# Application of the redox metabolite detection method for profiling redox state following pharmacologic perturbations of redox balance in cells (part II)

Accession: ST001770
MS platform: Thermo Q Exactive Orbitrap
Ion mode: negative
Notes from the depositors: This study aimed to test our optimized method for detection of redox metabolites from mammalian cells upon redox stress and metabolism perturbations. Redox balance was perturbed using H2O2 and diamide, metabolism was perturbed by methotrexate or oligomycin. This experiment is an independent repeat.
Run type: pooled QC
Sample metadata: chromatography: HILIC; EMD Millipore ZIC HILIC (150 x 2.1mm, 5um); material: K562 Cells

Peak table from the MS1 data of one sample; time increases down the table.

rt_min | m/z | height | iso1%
6.76 | 153.031 | 9.2e4 | -
6.76 | 300.922 | 8.9e4 | -
6.76 | 110.025 | 8.9e4 | -
6.76 | 215.838 | 8.3e4 | -
6.76 | 168.013 | 8.0e4 | -
6.76 | 149.097 | 6.7e4 | -
6.80 | 112.988 | 4.7e5 | -
6.80 | 81.046 | 2.8e5 | -
6.80 | 149.046 | 1.4e5 | -
6.80 | 215.068 | 8.0e4 | -
6.80 | 172.992 | 6.2e4 | -
6.82 | 593.961 | 1.4e5 | 26
6.83 | 296.476 | 6.4e4 | -
6.83 | 174.041 | 6.1e4 | -
6.85 | 334.990 | 9.8e4 | -
6.87 | 111.009 | 1.0e6 | -
6.87 | 99.009 | 9.4e5 | 5
6.87 | 161.009 | 9.0e5 | 7
6.87 | 180.034 | 5.6e5 | -
6.87 | 353.037 | 2.2e5 | 18
6.87 | 384.062 | 1.5e5 | 23
6.87 | 354.051 | 1.1e5 | -
6.87 | 116.929 | 7.7e4 | -
6.87 | 193.036 | 7.6e4 | -
6.87 | 113.036 | 7.4e4 | -
6.87 | 296.074 | 6.9e4 | -
6.87 | 129.024 | 5.9e4 | -
6.89 | 372.062 | 1.1e5 | -
6.91 | 157.026 | 1.9e5 | -
6.91 | 170.997 | 1.8e5 | -
6.91 | 233.078 | 1.7e5 | -
6.91 | 168.082 | 1.4e5 | -
6.91 | 122.968 | 1.1e5 | -
6.91 | 205.160 | 1.1e5 | -
6.91 | 349.053 | 1.1e5 | -
6.91 | 157.087 | 1.0e5 | -
6.91 | 143.046 | 8.9e4 | -
6.91 | 171.067 | 8.6e4 | -
6.91 | 425.106 | 7.7e4 | -
6.91 | 275.980 | 7.5e4 | -
6.91 | 274.481 | 6.1e4 | -
6.93 | 280.069 | 4.4e5 | 14
6.94 | 122.086 | 5.3e5 | -
6.94 | 159.067 | 2.2e5 | -
6.94 | 369.008 | 1.0e5 | -
6.94 | 366.051 | 8.4e4 | -
6.94 | 171.041 | 7.0e4 | -
6.94 | 384.098 | 6.8e4 | -
6.94 | 395.002 | 6.6e4 | -
6.94 | 117.069 | 6.2e4 | -
6.94 | 191.011 | 6.1e4 | -
6.98 | 192.034 | 2.1e5 | -
6.98 | 194.991 | 1.9e5 | -
6.98 | 152.981 | 1.5e5 | -
6.98 | 185.112 | 1.3e5 | -
6.98 | 116.067 | 1.2e5 | -
6.98 | 145.051 | 6.4e4 | -
7.02 | 304.068 | 2.0e5 | 15
7.02 | 458.903 | 1.5e5 | 19
7.02 | 518.964 | 1.1e5 | 32
7.02 | 152.023 | 7.2e4 | -
7.02 | 325.043 | 6.7e4 | -
7.05 | 121.030 | 9.1e5 | -
7.05 | 130.087 | 7.5e5 | -
7.05 | 115.004 | 4.1e5 | -
7.05 | 235.122 | 2.4e5 | 18
7.05 | 213.002 | 1.7e5 | -
7.05 | 387.019 | 1.1e5 | -
7.05 | 343.029 | 9.1e4 | -
7.05 | 348.980 | 8.2e4 | -
7.05 | 129.024 | 7.3e4 | -
7.05 | 252.994 | 6.3e4 | -
7.05 | 336.328 | 6.0e4 | -
7.05 | 156.943 | 5.9e4 | -
7.09 | 405.030 | 2.1e5 | 14
7.09 | 173.057 | 1.4e5 | -
7.12 | 166.055 | 1.1e6 | -
7.12 | 192.023 | 8.4e5 | 21
7.12 | 112.988 | 3.9e5 | -
7.12 | 187.098 | 3.0e5 | -
7.12 | 245.039 | 1.4e5 | 18
7.12 | 188.940 | 8.7e4 | -
7.12 | 322.003 | 6.6e4 | -
7.14 | 289.029 | 1.0e6 | 12
7.16 | 130.023 | 6.4e5 | 18
7.16 | 233.031 | 1.5e5 | -
7.16 | 191.029 | 9.2e4 | -
7.16 | 373.023 | 8.4e4 | -
7.16 | 336.020 | 6.2e4 | -
7.20 | 242.028 | 1.0e6 | 14
7.20 | 99.009 | 8.6e5 | -
7.20 | 391.572 | 1.6e5 | 11
7.20 | 355.001 | 1.4e5 | 6
7.20 | 261.150 | 9.1e4 | 5
7.20 | 129.025 | 7.8e4 | -
7.20 | 168.050 | 5.9e4 | -
7.23 | 91.022 | 7.0e5 | -
7.23 | 236.005 | 4.0e5 | 10
7.23 | 784.155 | 3.2e5 | 28
7.23 | 208.986 | 2.1e5 | -
7.23 | 114.059 | 2.0e5 | -
7.23 | 348.030 | 1.4e5 | 23
7.23 | 129.039 | 1.3e5 | -
7.23 | 239.140 | 1.1e5 | -
7.23 | 294.994 | 1.1e5 | -
7.23 | 288.073 | 8.4e4 | -
7.23 | 144.002 | 8.0e4 | -
7.23 | 485.204 | 8.0e4 | -
7.23 | 228.000 | 6.8e4 | -
7.27 | 135.030 | 4.2e5 | -
7.27 | 120.070 | 4.1e5 | -
7.27 | 365.037 | 3.1e5 | -
7.27 | 115.053 | 1.3e5 | -
7.27 | 172.047 | 1.1e5 | -
7.27 | 176.028 | 7.6e4 | -
7.27 | 226.072 | 7.2e4 | -
7.27 | 177.041 | 7.0e4 | -
7.27 | 96.978 | 6.6e4 | -
7.29 | 429.152 | 1.6e5 | -
7.30 | 347.026 | 9.8e5 | -
7.30 | 237.125 | 5.5e5 | -
7.30 | 112.988 | 4.6e5 | -
7.30 | 187.109 | 1.2e5 | -
7.30 | 411.142 | 7.3e4 | 12
7.30 | 392.073 | 6.9e4 | -
7.30 | 185.082 | 6.3e4 | -
7.30 | 303.036 | 5.9e4 | -
7.34 | 376.066 | 2.7e5 | -
7.34 | 182.964 | 1.4e5 | -
7.34 | 265.057 | 1.0e5 | -
7.34 | 574.120 | 9.5e4 | -
7.34 | 338.027 | 7.5e4 | -
7.34 | 157.051 | 6.7e4 | -
7.38 | 105.019 | 5.1e5 | -
7.38 | 332.076 | 1.7e5 | 18
7.38 | 217.036 | 5.9e4 | -
7.40 | 573.117 | 3.5e5 | -
7.40 | 246.062 | 3.1e5 | 10
7.40 | 438.091 | 6.2e4 | -
7.41 | 351.075 | 6.7e5 | 13
7.41 | 168.078 | 4.8e5 | -
7.41 | 229.959 | 3.0e5 | -
7.41 | 286.054 | 2.3e5 | 31
7.41 | 185.969 | 2.0e5 | -
7.41 | 174.013 | 2.0e5 | -
7.41 | 370.946 | 1.7e5 | -
7.41 | 180.075 | 1.7e5 | -
7.41 | 574.003 | 1.0e5 | -
7.41 | 320.076 | 8.3e4 | -
7.41 | 342.095 | 8.3e4 | -
7.41 | 360.105 | 7.5e4 | -
7.41 | 236.024 | 7.4e4 | -
7.41 | 377.069 | 7.3e4 | -
7.41 | 371.111 | 6.4e4 | -
7.41 | 138.968 | 6.1e4 | -
7.43 | 586.181 | 2.7e5 | 29
7.43 | 332.136 | 1.1e5 | 19
7.45 | 111.009 | 1.0e6 | 7
7.45 | 99.009 | 8.1e5 | -
7.45 | 354.084 | 7.1e5 | 16
7.45 | 265.074 | 5.9e5 | 10
7.45 | 101.024 | 5.7e5 | -
7.45 | 372.095 | 5.4e5 | 18
7.45 | 405.105 | 4.8e5 | 20
7.45 | 171.030 | 3.7e5 | -
7.45 | 204.088 | 3.5e5 | -
7.45 | 186.087 | 3.5e5 | -
7.45 | 275.041 | 3.2e5 | -
7.45 | 163.040 | 2.8e5 | -
7.45 | 350.078 | 1.8e5 | -
7.45 | 305.033 | 1.6e5 | -
7.45 | 264.077 | 1.4e5 | 16
7.45 | 311.116 | 1.3e5 | -
7.45 | 215.020 | 1.3e5 | -
7.45 | 399.098 | 1.2e5 | -
7.45 | 344.986 | 1.1e5 | -
7.45 | 293.052 | 1.0e5 | -
7.45 | 355.053 | 9.8e4 | -
7.45 | 421.117 | 9.2e4 | 11
7.45 | 350.090 | 8.9e4 | -
7.45 | 300.026 | 8.7e4 | -
7.45 | 392.061 | 8.6e4 | 9
7.45 | 220.047 | 8.2e4 | -
7.45 | 218.023 | 8.2e4 | -
7.45 | 217.083 | 7.7e4 | -
7.45 | 119.050 | 7.6e4 | -
7.45 | 118.015 | 7.5e4 | -
7.45 | 368.101 | 7.1e4 | -
7.45 | 369.085 | 7.0e4 | -
7.45 | 304.049 | 7.0e4 | -
7.45 | 292.083 | 6.9e4 | -
7.45 | 310.094 | 6.6e4 | -
7.45 | 189.091 | 6.6e4 | -
7.45 | 361.141 | 6.3e4 | -
7.45 | 173.043 | 5.8e4 | -
7.47 | 391.155 | 2.5e5 | 24
7.47 | 300.040 | 8.7e4 | -
7.48 | 394.077 | 2.0e5 | -
7.48 | 242.041 | 1.9e5 | -
7.48 | 180.076 | 1.5e5 | -
